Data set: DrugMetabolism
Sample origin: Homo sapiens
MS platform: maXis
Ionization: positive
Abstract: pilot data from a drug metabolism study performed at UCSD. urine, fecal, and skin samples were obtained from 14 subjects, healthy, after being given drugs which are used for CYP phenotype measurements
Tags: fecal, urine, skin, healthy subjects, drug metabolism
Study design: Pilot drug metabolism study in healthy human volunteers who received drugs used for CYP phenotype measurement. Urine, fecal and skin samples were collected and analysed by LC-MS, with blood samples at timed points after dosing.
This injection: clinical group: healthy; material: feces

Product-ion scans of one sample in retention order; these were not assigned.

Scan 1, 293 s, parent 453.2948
(85.0973) 2
(86.1012) 1
(89.0558) 3
(99.1120) 1
(102.0676) 3
(108.0756) 1
(133.0838) 6
(144.0776) 1
(146.0936) 1
(153.0551) 1
(155.0998) 2
(163.0974) 1
(166.0909) 1
(177.1145) 2
(199.1258) 1
(215.0962) 1
(221.1361) 1
(283.1739) 1
(323.2353) 1
(351.1990) 1
(354.7572) 1
(415.2553) 1
(442.3004) 1
(442.3283) 1
(450.2797) 2
(450.7888) 1
(451.2614) 1
(453.2937) 100

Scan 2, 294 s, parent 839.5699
(133.0814) 1
(818.5782) 1
(835.6206) 2
(836.6187) 1
(837.5544) 1
(839.5684) 100

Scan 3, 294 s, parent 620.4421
(321.2399) 22
(322.2465) 5
(393.9727) 2
(413.9749) 2
(475.9933) 2
(477.9899) 4
(540.0074) 13
(541.0106) 2
(558.0153) 3
(620.4432) 100

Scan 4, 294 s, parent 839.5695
(835.6181) 2
(836.6191) 2
(837.5640) 1
(837.6203) 1
(839.5679) 100

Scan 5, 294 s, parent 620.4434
(321.2408) 4
(393.9704) 2
(413.9766) 2
(455.9879) 2
(475.9935) 4
(477.9877) 5
(540.0078) 12
(558.0121) 3
(620.4431) 100

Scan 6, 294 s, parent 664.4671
(365.1408) 3
(664.4689) 100

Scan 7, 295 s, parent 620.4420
(274.9314) 3
(287.9475) 2
(325.2051) 3
(393.9755) 3
(413.9793) 2
(475.9949) 3
(477.9872) 4
(540.0080) 11
(558.0116) 3
(620.4433) 100

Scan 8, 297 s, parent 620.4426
(477.9878) 2
(540.0057) 6
(558.0153) 3
(620.4432) 100

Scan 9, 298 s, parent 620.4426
(393.9731) 2
(477.9923) 2
(540.0045) 5
(558.0181) 2
(620.4424) 100

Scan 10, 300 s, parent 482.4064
(85.1033) 5
(89.0560) 11
(99.1134) 4
(113.1310) 3
(117.0939) 3
(133.0833) 26
(151.0905) 4
(177.1128) 18
(182.0555) 3
(221.1430) 6
(227.2303) 4
(239.1440) 6
(244.1693) 3
(271.2623) 17
(283.1752) 38
(284.1830) 4
(300.1793) 3
(315.2895) 4
(421.3637) 4
(443.3551) 4
(453.2904) 3
(465.3803) 100
(465.8058) 5
(466.3811) 21
(467.3779) 5
(479.3272) 3
(480.3281) 5
(482.4044) 34

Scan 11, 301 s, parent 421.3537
(85.0984) 7
(89.0568) 59
(90.0601) 5
(99.1149) 6
(113.1281) 15
(125.1287) 6
(127.1423) 6
(133.0850) 64
(134.0890) 10
(151.0943) 9
(177.1111) 12
(178.1138) 5
(183.2102) 10
(195.1258) 7
(205.1528) 5
(222.0879) 5
(227.2404) 7
(239.1489) 100
(240.1484) 12
(271.2435) 4
(271.2715) 5
(310.2400) 5
(315.2912) 14
(333.2963) 7
(377.3334) 5
(407.3292) 4
(419.3296) 5
(421.3563) 70

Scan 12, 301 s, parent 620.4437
(289.9407) 2
(331.9568) 2
(413.9742) 2
(415.9738) 2
(475.9969) 2
(477.9886) 4
(540.0108) 10
(558.0127) 4
(620.4431) 100

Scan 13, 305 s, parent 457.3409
(109.0632) 19
(109.0975) 24
(111.1204) 33
(121.0978) 18
(166.1394) 26
(191.1107) 19
(191.1790) 100
(205.1587) 20
(207.1011) 24
(217.1244) 24
(229.1550) 24
(229.2119) 27
(231.2139) 22
(232.2341) 19
(249.1899) 48
(250.1825) 19
(262.1472) 34
(331.1412) 20
(380.2758) 19
(389.1738) 22
(393.2977) 27
(393.3441) 34
(399.3199) 26
(405.2588) 22
(437.3439) 20
(439.3587) 34
(455.3058) 33
(455.3418) 66

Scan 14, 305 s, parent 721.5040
(117.0863) 3
(167.0895) 5
(191.0185) 5
(197.2264) 3
(279.1599) 3
(323.1833) 3
(325.2179) 5
(333.1913) 3
(337.1108) 5
(355.2880) 5
(356.2935) 4
(357.2706) 3
(372.1976) 6
(406.1923) 3
(448.2733) 3
(492.1036) 4
(500.2595) 5
(524.3843) 3
(540.4409) 5
(553.4346) 3
(575.3286) 3
(608.7285) 3
(626.3317) 3
(685.2377) 3
(695.0945) 3
(718.5529) 7
(718.6038) 3
(721.5032) 100

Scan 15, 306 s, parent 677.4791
(77.0035) 3
(205.0755) 4
(206.0123) 3
(215.0695) 4
(337.1072) 40
(338.1120) 16
(344.2019) 3
(361.1904) 3
(363.1494) 4
(365.1382) 57
(366.1425) 8
(367.1407) 5
(412.7270) 3
(417.2537) 4
(461.2873) 3
(485.3633) 4
(513.3755) 3
(553.2067) 3
(598.4958) 3
(601.3165) 4
(620.3534) 3
(637.1788) 3
(639.4734) 4
(644.2972) 3
(674.4834) 5
(674.5250) 3
(675.3586) 3
(677.4845) 100

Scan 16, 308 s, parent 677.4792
(121.1006) 1
(141.0856) 2
(146.0848) 3
(175.1438) 1
(181.1272) 1
(185.0666) 2
(261.1295) 2
(298.1685) 2
(319.9537) 2
(333.1084) 2
(335.2580) 2
(337.1056) 19
(338.1272) 2
(339.1204) 2
(360.7090) 1
(365.0918) 2
(365.1394) 35
(366.1364) 7
(368.1446) 2
(408.2479) 2
(614.3980) 2
(660.4425) 2
(661.4418) 2
(662.6719) 2
(674.9044) 2
(675.1847) 1
(675.4885) 1
(677.4797) 100

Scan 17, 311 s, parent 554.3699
(99.0767) 3
(133.1012) 4
(177.1052) 4
(193.0833) 3
(223.0612) 4
(265.1886) 5
(268.8500) 3
(273.1869) 5
(291.1953) 4
(293.1719) 4
(298.1240) 4
(322.2267) 4
(337.1051) 3
(345.1948) 3
(408.2964) 3
(429.3277) 6
(463.2445) 3
(471.3124) 4
(511.1482) 4
(517.4204) 4
(519.4184) 3
(551.2693) 18
(551.3218) 9
(551.6313) 4
(551.6706) 4
(552.2610) 6
(552.6365) 20
(554.3734) 100

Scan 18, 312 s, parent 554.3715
(136.0396) 4
(157.1003) 7
(227.0212) 4
(245.2288) 6
(261.1470) 4
(261.2266) 4
(323.1968) 5
(340.2411) 6
(358.0717) 5
(371.0969) 7
(371.2465) 6
(399.2034) 5
(444.0464) 4
(476.6559) 5
(495.3378) 5
(496.2743) 5
(499.2341) 7
(517.3302) 8
(518.3472) 4
(538.4473) 10
(546.5447) 8
(551.2591) 8
(551.6297) 16
(551.6950) 4
(551.8588) 5
(552.4409) 11
(552.6333) 9
(554.3731) 100

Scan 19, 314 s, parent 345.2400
(142.9980) 6
(163.0756) 25
(164.0642) 7
(164.0809) 6
(254.9976) 5
(264.2523) 7
(280.0081) 6
(280.9148) 6
(289.0753) 6
(343.2094) 6
(345.2442) 100

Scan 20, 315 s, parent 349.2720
(99.1122) 12
(109.0775) 7
(137.1275) 8
(147.1084) 7
(149.0948) 7
(165.1636) 6
(191.0895) 5
(194.1099) 10
(221.0869) 9
(275.1902) 6
(347.2571) 12
(347.2897) 7
(349.2726) 100

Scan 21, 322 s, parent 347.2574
(115.9607) 8
(171.0741) 6
(176.9673) 4
(240.9740) 6
(292.1367) 5
(318.9496) 5
(330.0464) 7
(338.1077) 5
(347.2594) 100

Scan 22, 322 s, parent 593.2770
(146.1065) 3
(151.1201) 3
(163.0722) 3
(166.1372) 7
(175.1326) 3
(184.1041) 4
(220.2136) 3
(234.1776) 4
(241.0784) 3
(303.1717) 3
(343.1237) 4
(353.0952) 4
(389.6688) 3
(399.3676) 4
(411.3600) 3
(444.3050) 5
(459.1880) 3
(460.2473) 3
(465.3863) 3
(502.2253) 3
(505.2242) 4
(507.2393) 4
(555.3536) 3
(578.4025) 5
(589.5524) 3
(591.3793) 3
(591.4138) 5
(593.2791) 100

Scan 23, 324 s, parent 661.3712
(134.0853) 4
(136.0610) 9
(167.9697) 5
(312.8747) 5
(319.1407) 6
(321.1367) 5
(337.1050) 100
(338.1079) 31
(339.1136) 4
(345.1294) 6
(346.2035) 4
(347.2546) 51
(348.2576) 11
(349.2144) 5
(353.8268) 6
(373.0707) 4
(380.2454) 4
(413.3225) 4
(551.3840) 5
(579.7908) 4
(582.3946) 6
(586.0728) 5
(608.4150) 5
(643.6055) 6
(657.4547) 6
(658.4850) 7
(659.3792) 5
(659.4710) 15

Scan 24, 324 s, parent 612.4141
(140.9037) 5
(209.0348) 5
(283.2706) 4
(292.2012) 5
(299.1573) 4
(318.0876) 4
(323.1394) 6
(325.1363) 5
(361.7336) 6
(367.3657) 5
(371.1018) 7
(391.0422) 4
(393.3350) 5
(425.8136) 5
(449.3429) 4
(457.4267) 6
(483.3510) 4
(524.3103) 4
(533.8034) 6
(558.2856) 4
(577.5040) 4
(590.1174) 5
(609.9238) 6
(610.3277) 5
(610.3898) 6
(610.4779) 4
(610.8987) 6
(612.4114) 100

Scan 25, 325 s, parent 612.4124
(87.0381) 2
(186.1179) 4
(191.0129) 4
(203.0703) 2
(209.0076) 2
(243.2112) 2
(249.0671) 3
(271.8990) 3
(302.2105) 2
(323.2087) 3
(337.0847) 2
(337.1118) 3
(355.1412) 3
(412.3557) 3
(448.4130) 2
(507.1048) 3
(510.7613) 2
(523.1693) 2
(554.5430) 2
(575.8464) 5
(603.8180) 2
(609.3279) 4
(609.4260) 5
(609.6785) 3
(609.8433) 2
(610.3909) 4
(610.4592) 3
(612.4135) 100

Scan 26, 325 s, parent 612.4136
(85.0235) 2
(133.0838) 2
(186.1238) 3
(215.1461) 8
(244.1653) 3
(271.2098) 2
(277.2143) 2
(279.2021) 2
(291.2086) 2
(311.2148) 3
(354.0807) 2
(357.0804) 2
(363.2480) 2
(389.2545) 2
(409.3377) 2
(415.2466) 2
(422.3599) 2
(469.7570) 2
(481.3188) 2
(485.3659) 2
(512.8385) 2
(548.1795) 2
(572.2313) 2
(580.6811) 3
(609.3320) 3
(610.3868) 4
(610.5513) 2
(612.4136) 100

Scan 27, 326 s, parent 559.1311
(87.0297) 3
(141.1651) 3
(191.1128) 3
(193.0673) 2
(200.1214) 2
(209.8553) 2
(218.1079) 2
(223.0628) 8
(225.0491) 4
(226.0448) 2
(229.0489) 3
(271.1345) 2
(291.1989) 2
(299.0633) 2
(300.0653) 2
(301.0642) 2
(301.1762) 2
(347.2626) 3
(356.0793) 3
(357.0692) 9
(363.1722) 2
(444.3574) 2
(522.7485) 2
(532.8464) 3
(557.1917) 2
(557.2940) 3
(557.3641) 6
(559.1316) 100

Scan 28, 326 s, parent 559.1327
(97.0994) 2
(101.0878) 2
(124.0499) 5
(155.0878) 2
(193.0860) 2
(223.0603) 4
(227.0520) 2
(250.1197) 2
(265.1002) 3
(266.1448) 3
(268.9946) 2
(287.0067) 4
(288.0148) 2
(299.0323) 2
(299.0763) 4
(313.2344) 2
(355.0642) 3
(357.0744) 2
(371.0936) 2
(373.0996) 4
(392.1506) 2
(444.0984) 2
(517.1400) 3
(525.2327) 2
(549.0344) 2
(556.3904) 2
(557.2955) 4
(559.1309) 100

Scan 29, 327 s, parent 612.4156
(178.1331) 5
(259.1000) 5
(273.1884) 4
(297.1436) 4
(327.2029) 4
(341.1874) 4
(355.0752) 5
(371.0938) 6
(372.1904) 4
(373.2369) 4
(379.4406) 7
(385.2964) 4
(427.3502) 4
(465.3185) 4
(473.3011) 4
(475.2751) 6
(500.2587) 4
(512.4865) 5
(519.3395) 4
(553.2843) 4
(580.6758) 5
(593.4623) 4
(598.9902) 4
(609.3511) 7
(609.4504) 6
(609.8403) 7
(610.4374) 4
(612.4182) 100

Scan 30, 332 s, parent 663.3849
(136.0630) 3
(273.1866) 3
(273.6940) 4
(309.2757) 5
(331.2299) 3
(337.1055) 100
(337.2012) 4
(338.0520) 3
(338.1067) 25
(338.3756) 3
(349.2693) 26
(350.2715) 3
(353.0700) 3
(365.1450) 5
(375.0454) 4
(493.3374) 3
(497.0562) 6
(519.3074) 4
(521.3923) 3
(523.5201) 3
(632.3898) 3
(643.5923) 4
(650.6904) 5
(660.6116) 4
(660.9447) 4
(661.3690) 4
(661.4772) 3
(663.3810) 4
